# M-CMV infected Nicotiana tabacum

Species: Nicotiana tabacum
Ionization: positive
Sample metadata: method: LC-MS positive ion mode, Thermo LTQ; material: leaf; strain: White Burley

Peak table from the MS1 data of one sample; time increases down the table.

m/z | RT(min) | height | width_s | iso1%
679.8 | 5.77 | 1.9e4 | 2 | -
743.0 | 5.77 | 1.8e4 | 2 | -
983.2 | 5.77 | 1.4e4 | 4 | -
666.7 | 5.77 | 1.4e4 | 6 | -
859.7 | 5.77 | 1.4e4 | 13 | -
692.8 | 5.77 | 1.3e4 | 7 | -
810.8 | 5.77 | 1.3e4 | 8 | -
881.2 | 5.78 | 2.9e4 | 9 | -
997.7 | 5.78 | 1.9e4 | 7 | 98
844.4 | 5.78 | 1.5e4 | 3 | -
550.8 | 5.78 | 1.3e4 | 3 | -
516.4 | 5.79 | 5.9e4 | 2 | 34
619.8 | 5.79 | 5.2e4 | 7 | 38
632.5 | 5.79 | 4.2e4 | 3 | 49
521.7 | 5.79 | 3.2e4 | 3 | 55
579.8 | 5.79 | 2.5e4 | 5 | 50
610.5 | 5.79 | 1.9e4 | 9 | -
462.4 | 5.79 | 1.6e4 | 5 | -
901.8 | 5.79 | 1.6e4 | 5 | -
914.9 | 5.79 | 1.6e4 | 6 | -
809.6 | 5.79 | 1.5e4 | 3 | -
707.8 | 5.79 | 1.4e4 | 3 | -
677.8 | 5.79 | 1.4e4 | 7 | -
625.4 | 5.79 | 1.3e4 | 7 | -
838.7 | 5.79 | 1.3e4 | 5 | -
818.6 | 5.79 | 1.2e4 | 4 | -
662.7 | 5.79 | 1.2e4 | 6 | -
467.7 | 5.79 | 1.1e4 | 6 | -
640.6 | 5.79 | 1.1e4 | 5 | -
870.0 | 5.79 | 1.0e4 | 3 | -
601.5 | 5.79 | 5.1e4 | 2 | -
86.4 | 5.79 | 4.6e4 | 4 | -
918.0 | 5.79 | 2.7e4 | 9 | 56
979.9 | 5.79 | 2.3e4 | 4 | 71
703.5 | 5.79 | 2.0e4 | 6 | -
603.8 | 5.79 | 1.3e4 | 9 | -
919.5 | 5.79 | 1.3e4 | 3 | -
228.2 | 5.80 | 5.0e4 | 2 | -
974.0 | 5.80 | 4.3e4 | 2 | -
490.3 | 5.80 | 4.2e4 | 3 | 31
850.0 | 5.80 | 3.0e4 | 11 | -
408.3 | 5.80 | 2.9e4 | 2 | -
777.2 | 5.80 | 2.4e4 | 4 | -
624.2 | 5.80 | 1.8e4 | 3 | -
749.8 | 5.80 | 1.8e4 | 4 | -
865.3 | 5.80 | 1.7e4 | 3 | 79
824.7 | 5.80 | 1.3e4 | 11 | -
978.7 | 5.80 | 1.3e4 | 12 | -
678.9 | 5.80 | 1.3e4 | 3 | -
829.8 | 5.80 | 1.3e4 | 9 | 58
600.4 | 5.80 | 1.1e4 | 3 | -
195.1 | 5.80 | 1.0e4 | 3 | -
374.3 | 5.81 | 5.3e4 | 3 | 31
820.7 | 5.81 | 2.3e4 | 10 | -
864.0 | 5.81 | 2.0e4 | 8 | -
976.2 | 5.81 | 1.9e4 | 4 | -
869.5 | 5.81 | 1.7e4 | 4 | -
609.7 | 5.81 | 1.4e4 | 4 | -
996.5 | 5.81 | 1.4e4 | 4 | -
638.4 | 5.81 | 1.4e4 | 3 | -
656.4 | 5.81 | 1.3e4 | 3 | -
585.6 | 5.81 | 1.3e4 | 4 | 56
579.2 | 5.81 | 1.2e4 | 3 | -
897.8 | 5.81 | 1.2e4 | 4 | -
657.4 | 5.81 | 1.0e4 | 4 | -
766.0 | 5.82 | 1.5e4 | 3 | -
972.1 | 5.82 | 1.3e4 | 9 | -
340.6 | 5.82 | 1.2e4 | 6 | -
136.1 | 5.82 | 1.1e4 | 6 | -
848.9 | 5.82 | 3.8e4 | 6 | -
974.7 | 5.82 | 2.4e4 | 2 | -
808.7 | 5.82 | 1.8e4 | 8 | -
831.8 | 5.82 | 1.6e4 | 5 | -
197.3 | 5.82 | 1.3e4 | 9 | -
867.0 | 5.82 | 1.3e4 | 8 | -
647.6 | 5.82 | 1.2e4 | 3 | -
982.2 | 5.82 | 1.2e4 | 10 | -
546.6 | 5.82 | 1.1e4 | 2 | -
616.6 | 5.82 | 1.0e4 | 1 | -
548.2 | 5.83 | 3.9e4 | 2 | -
846.6 | 5.83 | 3.7e4 | 4 | 65
509.6 | 5.83 | 3.4e4 | 2 | -
524.7 | 5.83 | 3.2e4 | 2 | -
496.6 | 5.83 | 1.3e4 | 5 | -
933.6 | 5.84 | 1.5e4 | 4 | -
855.8 | 5.84 | 1.2e4 | 7 | -
742.4 | 5.85 | 2.5e4 | 4 | 53
882.4 | 5.85 | 2.5e4 | 3 | -
359.9 | 5.85 | 1.9e4 | 3 | -
940.0 | 5.85 | 1.4e4 | 4 | 76
388.3 | 5.85 | 1.3e4 | 8 | -
775.0 | 5.85 | 1.0e4 | 3 | -
408.3 | 5.85 | 3.1e4 | 2 | 36
944.0 | 5.85 | 2.0e4 | 8 | -
244.3 | 5.85 | 2.0e4 | 2 | -
587.7 | 5.85 | 1.2e4 | 5 | -
320.3 | 5.85 | 1.0e4 | 8 | -
360.3 | 5.86 | 2.9e4 | 4 | 33
764.9 | 5.86 | 2.4e4 | 5 | -
365.5 | 5.86 | 1.5e4 | 3 | -
919.9 | 5.86 | 1.3e4 | 4 | -
556.4 | 5.86 | 1.2e4 | 3 | 52
808.5 | 5.87 | 3.6e4 | 4 | 59
303.7 | 5.87 | 2.6e4 | 3 | -
495.7 | 5.87 | 2.3e4 | 2 | -
611.4 | 5.87 | 1.5e4 | 6 | -
942.9 | 5.87 | 5.4e4 | 6 | -
429.6 | 5.87 | 4.9e4 | 3 | 42
809.1 | 5.87 | 4.1e4 | 3 | 43
826.5 | 5.87 | 2.7e4 | 5 | -
440.2 | 5.87 | 2.7e4 | 3 | -
765.8 | 5.87 | 2.5e4 | 4 | -
863.4 | 5.87 | 1.9e4 | 2 | -
469.7 | 5.87 | 1.6e4 | 3 | -
884.8 | 5.87 | 1.5e4 | 2 | -
613.4 | 5.87 | 1.4e4 | 5 | -
535.8 | 5.87 | 1.1e4 | 4 | -
837.7 | 5.87 | 1.1e4 | 4 | -
523.6 | 5.88 | 6.1e4 | 2 | 46
740.6 | 5.88 | 5.2e4 | 4 | 46
951.9 | 5.88 | 3.4e4 | 4 | 48
322.5 | 5.88 | 2.0e4 | 2 | -
931.8 | 5.88 | 2.0e4 | 10 | -
924.8 | 5.88 | 1.7e4 | 9 | 93
929.9 | 5.88 | 1.6e4 | 8 | -
104.1 | 5.88 | 1.3e4 | 11 | -
995.1 | 5.88 | 1.2e4 | 2 | -
539.9 | 5.88 | 1.1e4 | 5 | -
362.3 | 5.89 | 3.8e4 | 2 | 33
367.5 | 5.89 | 3.5e4 | 2 | 22
776.9 | 5.89 | 2.9e4 | 3 | -
850.9 | 5.89 | 1.5e4 | 5 | -
737.8 | 5.89 | 1.3e4 | 4 | -
996.0 | 5.89 | 1.3e4 | 6 | -
762.9 | 5.89 | 1.3e4 | 4 | -
946.1 | 5.89 | 1.2e4 | 4 | -
686.7 | 5.89 | 1.1e4 | 4 | -
917.3 | 5.89 | 1.1e4 | 5 | -
930.9 | 5.90 | 1.6e4 | 7 | -
989.1 | 5.90 | 1.2e4 | 3 | -
875.9 | 5.90 | 1.2e4 | 4 | -
641.8 | 5.90 | 3.7e4 | 3 | 62
836.6 | 5.90 | 1.8e4 | 13 | -
920.5 | 5.90 | 1.4e4 | 3 | -
539.6 | 5.90 | 1.1e4 | 4 | -
919.6 | 5.90 | 1.0e4 | 2 | -
549.7 | 5.90 | 1.0e4 | 5 | -
882.0 | 5.91 | 3.1e4 | 5 | 46
646.5 | 5.91 | 2.9e4 | 2 | 46
810.5 | 5.91 | 1.8e4 | 5 | -
431.5 | 5.91 | 1.7e4 | 1 | -
651.8 | 5.91 | 1.5e4 | 5 | -
549.5 | 5.91 | 1.4e4 | 4 | -
997.0 | 5.91 | 1.3e4 | 2 | -
983.7 | 5.91 | 1.2e4 | 7 | -
635.9 | 5.91 | 1.2e4 | 5 | -
636.5 | 5.92 | 3.6e4 | 4 | 54
159.0 | 5.92 | 3.6e4 | 14 | -
544.4 | 5.92 | 2.9e4 | 2 | -
165.0 | 5.92 | 1.5e4 | 16 | -
200.2 | 5.92 | 1.4e4 | 11 | -
640.6 | 5.92 | 1.2e4 | 4 | -
189.2 | 5.92 | 1.1e4 | 4 | -
599.5 | 5.93 | 5.0e4 | 3 | 46
759.8 | 5.93 | 3.7e4 | 10 | 51
910.9 | 5.93 | 2.6e4 | 6 | -
753.9 | 5.93 | 2.2e4 | 5 | -
653.7 | 5.93 | 2.0e4 | 2 | 46
977.8 | 5.93 | 1.3e4 | 3 | -
638.5 | 5.93 | 2.8e4 | 3 | -
881.6 | 5.93 | 2.5e4 | 4 | -
834.6 | 5.93 | 2.5e4 | 4 | -
849.3 | 5.93 | 2.3e4 | 4 | -
987.2 | 5.93 | 1.6e4 | 2 | -
621.2 | 5.93 | 1.6e4 | 2 | -
705.2 | 5.93 | 1.6e4 | 5 | -
621.7 | 5.93 | 1.3e4 | 4 | -
532.4 | 5.93 | 1.3e4 | 2 | -
432.4 | 5.93 | 1.1e4 | 3 | -
437.6 | 5.93 | 1.1e4 | 4 | -
795.8 | 5.93 | 1.0e4 | 5 | -
906.9 | 5.94 | 3.4e4 | 5 | -
880.6 | 5.94 | 2.7e4 | 5 | -
643.7 | 5.94 | 1.9e4 | 3 | -
971.7 | 5.94 | 1.4e4 | 3 | -
856.7 | 5.94 | 1.2e4 | 7 | -
938.8 | 5.94 | 1.1e4 | 5 | -
295.2 | 5.94 | 1.1e4 | 3 | -
857.9 | 5.94 | 1.1e4 | 6 | -
975.7 | 5.95 | 2.1e4 | 4 | 79
704.8 | 5.95 | 1.5e4 | 5 | -
976.0 | 5.96 | 2.9e4 | 3 | 57
645.8 | 5.96 | 2.2e4 | 7 | -
825.2 | 5.96 | 1.8e4 | 4 | 82
876.9 | 5.96 | 1.8e4 | 4 | -
455.6 | 5.96 | 1.7e4 | 2 | -
673.8 | 5.96 | 1.6e4 | 8 | -
913.8 | 5.96 | 1.3e4 | 7 | -
901.2 | 5.96 | 1.2e4 | 9 | -
969.2 | 5.96 | 1.1e4 | 5 | 98
